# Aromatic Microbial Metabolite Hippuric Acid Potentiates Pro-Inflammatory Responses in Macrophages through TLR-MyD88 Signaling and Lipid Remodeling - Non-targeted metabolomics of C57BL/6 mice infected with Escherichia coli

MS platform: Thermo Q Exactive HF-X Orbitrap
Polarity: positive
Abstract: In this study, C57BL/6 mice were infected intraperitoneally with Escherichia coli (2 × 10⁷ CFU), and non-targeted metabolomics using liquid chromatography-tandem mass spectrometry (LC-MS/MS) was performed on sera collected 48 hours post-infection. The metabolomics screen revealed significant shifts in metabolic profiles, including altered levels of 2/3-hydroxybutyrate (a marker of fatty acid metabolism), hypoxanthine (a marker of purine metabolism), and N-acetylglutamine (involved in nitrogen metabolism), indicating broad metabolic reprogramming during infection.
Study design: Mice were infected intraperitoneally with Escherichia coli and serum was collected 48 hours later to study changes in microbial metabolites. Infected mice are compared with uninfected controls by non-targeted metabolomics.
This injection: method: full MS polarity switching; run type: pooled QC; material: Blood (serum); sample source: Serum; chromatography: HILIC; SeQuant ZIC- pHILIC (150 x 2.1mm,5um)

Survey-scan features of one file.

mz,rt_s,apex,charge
130.0866,427,2.1e7,-
61.0400,428,9.3e6,-
148.0972,428,8.6e6,1
118.0866,432,2.3e8,-
135.1019,432,7.7e6,-
130.0867,433,2.9e7,1
115.0506,433,1.5e7,-
149.0238,433,7.7e6,-
118.0865,434,3.7e8,1
116.0710,434,2.5e7,-
150.0587,434,8.8e6,-
212.0956,435,2.5e8,1
116.0710,435,4.5e7,-
204.1236,435,2.0e7,1
194.0851,435,1.8e7,-
213.0989,435,1.8e7,1
132.1023,435,8.4e6,-
239.1395,435,7.4e6,-
118.0866,436,3.7e8,1
115.0506,436,5.7e7,1
72.0810,436,2.9e7,1
133.0611,437,1.5e8,1
116.0709,437,1.4e8,-
124.1004,437,2.6e7,-
122.0847,437,2.2e7,-
118.0865,440,3.3e8,1
133.0611,440,1.9e8,1
90.0553,440,1.7e7,1
134.0644,440,8.6e6,1
116.0709,442,6.3e8,1
122.0847,442,1.2e8,-
116.0709,446,7.5e8,1
122.0847,446,1.4e8,-
70.0654,446,1.3e7,-
204.1236,447,1.3e7,-
171.1133,447,1.1e7,-
290.1604,450,1.3e7,1
70.0654,450,1.2e7,1
104.0709,452,2.8e7,-
170.0929,453,1.8e7,-
133.0612,453,8.5e6,-
171.1694,454,3.6e7,1
171.1133,454,1.1e7,-
116.0710,455,4.1e8,-
146.0816,455,1.1e7,1
171.1694,457,2.3e8,-
170.0929,457,6.0e7,1
162.1129,459,4.1e8,-
118.0866,459,2.9e7,-
169.0361,459,1.0e7,-
149.0238,459,7.6e6,-
122.0849,460,1.7e7,-
194.0851,460,1.4e7,-
143.0819,460,8.0e6,1
169.0361,462,2.0e7,1
189.1238,462,2.0e7,1
146.1179,463,1.2e7,-
162.1128,465,1.1e9,1
171.1693,465,6.9e8,1
163.1161,465,9.1e7,1
116.0710,468,5.4e7,-
104.0709,468,4.6e7,-
146.1180,468,3.6e7,-
162.1090,468,8.9e6,-
192.1089,469,2.8e7,-
136.0761,470,3.5e7,-
160.1337,471,1.9e8,1
104.0709,471,5.3e7,-
182.0817,472,2.1e8,1
146.1180,472,5.6e7,1
123.0444,472,1.6e7,1
194.0851,472,1.2e7,-
161.0926,472,1.1e7,-
119.0495,472,7.8e6,1
192.1089,473,3.8e7,-
165.0551,473,3.4e7,1
214.0914,473,8.4e6,1
172.1728,475,7.7e6,-
104.0709,477,6.1e7,-
166.0537,477,2.9e7,1
171.1133,477,1.2e7,-
149.0238,480,7.9e6,-
104.0709,481,8.8e7,-
122.0815,481,1.6e7,-
175.1082,482,4.9e7,-
259.0930,483,1.6e7,1
104.0709,484,8.6e7,1
135.1019,484,7.3e6,-
175.1082,486,7.1e7,1
104.0709,487,8.5e7,1
122.0815,487,2.1e7,1
104.0710,490,6.0e7,-
104.0709,492,6.8e7,-
234.0776,499,7.9e6,1
120.0659,503,8.9e6,-
212.0956,504,1.8e8,-
203.0532,504,4.0e7,1
198.0979,504,3.9e7,1
290.1353,504,2.1e7,1
180.0872,504,9.1e6,-
104.0709,506,5.2e7,1
102.0553,506,8.6e6,-
120.0660,507,1.4e8,-
203.0532,507,3.6e7,1
125.0764,507,1.0e7,-
180.0872,507,9.0e6,-
214.0914,507,8.0e6,1
126.0224,508,3.3e7,-
171.1133,508,1.0e7,-
194.0852,508,9.0e6,-
212.0957,509,1.9e8,-
241.1301,510,2.2e7,1
102.0553,512,3.4e7,-
120.0659,513,3.3e8,1
125.0764,513,3.2e7,-
121.0691,513,1.9e7,1
126.0223,514,3.7e8,1
74.0603,514,9.8e6,1
258.1107,515,3.6e8,-
143.0490,516,2.0e7,1
132.0659,517,1.4e7,-
126.0223,518,3.8e8,1
251.0372,518,2.7e7,1
258.1107,519,8.7e8,1
132.0660,519,6.6e7,-
132.0770,519,5.7e7,-
143.0489,519,1.8e7,-
64.5266,519,9.0e6,-
126.0223,521,2.9e8,1
198.0978,522,3.9e7,-
180.0871,522,8.7e6,-
90.0553,523,4.7e7,-
104.1073,523,1.2e7,-
132.0668,524,1.1e8,1
186.1065,524,1.3e7,-
230.0964,526,9.2e7,1
132.0723,526,1.2e7,-
132.0744,527,2.8e7,-
270.1189,528,9.6e6,1
90.0553,530,1.8e8,1
132.0770,531,3.8e9,1
133.0741,531,4.9e7,1
132.0770,532,4.3e9,1
90.0553,532,1.8e8,1
114.0666,532,1.4e7,-
104.0709,532,1.3e7,-
263.1468,532,1.3e7,1
133.0743,533,4.4e7,1
203.0531,534,1.9e7,1
132.0892,534,1.1e7,-
129.0663,535,1.8e7,1
132.0771,536,1.9e9,1
110.0274,536,1.2e7,-
104.0709,537,2.3e7,-
84.0447,537,1.3e7,-
129.0663,538,1.7e7,1
130.0503,542,5.0e8,1
84.0447,542,1.1e8,-
101.0713,543,1.7e7,-
194.0851,543,8.1e6,-
147.0768,544,2.0e9,1
130.0503,544,8.1e8,1
84.0447,545,1.8e8,1
132.0772,545,4.7e7,-
212.0956,546,7.9e7,-
101.0713,546,2.1e7,1
148.0738,546,1.6e7,1
171.0769,546,1.1e7,1
147.0768,547,2.1e9,1
130.0503,547,8.0e8,1
148.0801,547,1.2e8,1
169.0588,547,1.1e7,1
293.1461,547,8.1e6,1
102.0553,549,9.5e6,-
84.0447,550,1.7e8,-
148.0608,550,4.4e7,-
146.0930,550,1.0e7,1
158.1544,551,2.1e7,-
175.0718,551,1.8e7,-
101.0713,551,1.2e7,-
133.0612,554,3.0e7,-
175.0718,554,2.7e7,1
158.1544,554,2.7e7,-
184.0738,556,7.6e6,-
90.0553,556,7.6e6,1
149.0237,556,7.2e6,-
147.0768,558,3.0e8,-
104.0709,558,2.0e7,-
133.0612,560,3.8e7,1
194.0851,560,8.2e6,-
118.0866,560,8.0e6,-
162.0765,563,7.5e7,1
184.0739,563,3.5e7,1
144.0660,563,1.4e7,1
76.0396,564,1.7e7,-
106.0502,565,5.0e7,-
194.0852,567,9.2e6,-
118.0615,567,8.2e6,-
212.0957,568,1.3e8,1
76.0396,568,2.7e7,1
104.0709,568,2.3e7,-
227.1145,568,1.0e7,1
122.0815,568,7.4e6,-
106.0502,569,7.4e7,1
118.0615,569,3.4e7,-
110.0574,569,9.2e6,-
106.0503,570,6.5e7,1
76.0396,570,2.7e7,1
106.0502,572,5.4e7,-
134.0452,572,9.9e6,1
113.0713,573,1.4e7,-
194.0851,576,9.5e6,1
176.1034,578,4.1e8,1
159.0769,578,1.5e8,1
276.1196,578,2.8e7,1
205.0825,578,9.5e6,1
176.0674,586,1.6e7,1
147.0769,587,1.3e7,-
122.0815,587,8.7e6,-
149.0238,587,8.1e6,-
104.0709,588,2.5e7,-
235.0930,588,1.0e7,1
212.0957,593,7.0e7,-
241.0317,593,2.0e7,1
122.0816,593,8.7e6,1
249.0460,594,7.1e6,1
132.0772,599,1.2e7,-
104.0709,601,2.7e7,1
212.0957,614,8.2e7,-
122.0816,631,7.5e6,-
122.0816,637,7.8e6,-
212.0957,645,5.6e7,-
104.0710,645,1.9e7,-
212.0957,654,6.6e7,-
104.0710,656,1.8e7,-
176.9717,662,6.8e7,-
176.9717,668,1.1e8,-
104.1072,672,4.0e7,-
113.1638,672,2.5e7,1
104.1072,673,6.4e7,-
352.9358,673,3.0e7,-
176.9717,674,1.2e8,1
113.1638,674,8.8e7,1
212.0956,674,8.0e7,-
193.9983,674,5.8e7,-
210.0614,674,2.9e7,1
149.0238,674,8.0e6,-
104.1073,675,1.5e8,-
104.1073,678,2.6e8,1
113.1638,679,1.7e8,-
104.1072,681,5.1e8,1
113.1637,682,2.6e8,1
114.1671,682,1.1e7,1
105.1106,683,3.2e7,1
104.1072,684,4.8e8,1
104.1072,686,5.2e8,1
113.1638,687,2.0e8,1
113.1638,689,2.3e8,-
105.1106,689,2.4e7,-
193.9984,692,4.1e7,-
149.0238,693,8.4e6,-
193.9984,699,3.8e7,-
104.0710,699,1.2e7,-
212.0957,701,7.3e7,-
212.0956,708,7.3e7,-
104.0709,711,1.1e7,-
203.1508,719,2.1e7,-
62.0604,719,1.1e7,-
170.0929,719,9.7e6,-
203.1508,723,2.1e7,1
62.0604,723,1.5e7,-
62.0604,727,1.6e7,1
149.0238,732,7.9e6,-
104.0709,738,9.8e6,-
189.1602,740,3.5e7,1
170.0929,741,1.2e7,-
149.0238,745,8.0e6,-
176.9717,748,5.9e7,-
104.0709,749,1.2e7,-
156.0772,754,1.6e7,-
212.0956,757,7.0e7,-
170.0929,758,1.1e7,-
156.0773,760,2.1e7,-
133.0975,763,1.1e7,-
170.0929,766,8.5e6,-
176.9717,768,5.3e7,-
156.0772,768,2.6e7,-
133.0975,768,1.8e7,1
116.0710,768,9.2e6,-
156.0772,772,2.9e7,-
176.9717,780,5.3e7,-
104.0709,780,1.2e7,-
161.1289,780,1.1e7,1
122.0815,780,7.2e6,-
149.0237,781,8.4e6,-
193.9983,788,2.5e7,-
104.0709,803,1.1e7,-
156.0772,804,3.5e7,-
147.1132,805,1.1e7,-
176.9717,807,4.7e7,-
156.0772,807,4.3e7,-
147.1132,807,4.1e7,1
193.9983,807,2.3e7,-
130.0867,807,1.3e7,-
212.0956,809,9.7e7,-
104.0709,809,1.4e7,-
165.0884,809,7.9e6,-
194.0851,809,7.8e6,-
149.0238,809,7.1e6,-
156.0772,810,5.1e7,-
84.0810,810,8.5e6,-
147.1132,813,8.5e7,1
212.0956,814,9.7e7,-
156.0772,814,5.0e7,1
130.0867,814,2.6e7,1
84.0810,814,1.3e7,1
110.0716,814,8.8e6,-
165.0885,814,8.2e6,-
149.0237,814,7.1e6,-
193.9984,815,2.2e7,-
176.9717,818,4.4e7,-
160.0761,818,1.8e7,-
194.0851,818,7.6e6,-
122.0815,819,7.1e6,-
104.0709,822,1.2e7,-
193.9984,823,2.3e7,-
176.9717,827,4.8e7,-
160.0761,828,2.1e7,1
149.0238,828,7.5e6,-
156.0772,829,2.5e7,-
193.9984,830,2.4e7,-
175.1195,830,2.0e7,-
104.0709,830,1.0e7,-
156.0772,833,2.4e7,-
160.0761,833,2.3e7,-
194.0851,833,7.0e6,-
104.0709,835,1.1e7,-
175.1195,837,1.7e8,-
185.1277,837,1.4e7,-
177.1026,837,9.4e6,-
194.0851,839,7.2e6,-
176.9717,840,4.7e7,-
193.9983,840,2.3e7,-
177.1026,840,8.3e6,-
175.1194,841,2.1e8,1
176.1227,841,1.4e7,1
185.1277,842,2.2e7,-
212.0956,852,7.2e7,-
104.0709,852,1.0e7,-
156.0772,856,1.5e7,-
104.0709,857,1.1e7,-
122.0815,857,7.1e6,-
176.9717,862,4.5e7,-
193.9984,862,2.3e7,-
156.0772,862,1.2e7,-
104.0709,869,1.0e7,-
104.0709,874,1.1e7,-
122.0815,883,7.1e6,-
104.0709,892,1.1e7,-
176.9717,898,4.6e7,-
135.1020,900,7.4e6,-
193.9984,901,2.2e7,-
212.0956,904,7.1e7,-
104.0709,904,1.1e7,-
212.0956,918,7.3e7,-
193.9984,920,2.2e7,-
104.0709,920,1.0e7,-
212.0957,930,7.2e7,-
176.9717,930,4.5e7,-
104.0709,930,1.0e7,-
128.9538,951,3.5e7,-
198.9537,952,1.3e7,1
234.9183,954,1.2e7,-
274.9108,954,8.0e6,-
64.0161,955,2.4e7,-
62.9821,956,2.5e7,-
220.9357,957,8.7e6,-
62.9821,958,3.6e7,-
135.1020,958,7.8e6,-
128.9538,961,5.7e8,-
64.0161,961,4.5e7,-
105.0427,961,7.5e6,-
64.0161,964,5.4e7,-
168.9465,966,1.3e8,1
234.9183,966,1.2e8,1
62.9821,966,5.8e7,-
64.0161,966,5.2e7,-
380.8753,966,3.4e7,1
296.9188,966,2.1e7,1
318.9007,966,2.1e7,1
358.9192,966,1.2e7,1
106.9719,966,1.0e7,-
208.9391,966,1.0e7,-
212.9364,966,1.0e7,-
552.8119,966,7.6e6,1
526.8844,966,7.3e6,1
274.9109,967,9.7e7,1
340.8827,967,5.8e7,1
446.8472,967,2.4e7,1
274.9366,967,2.0e7,-
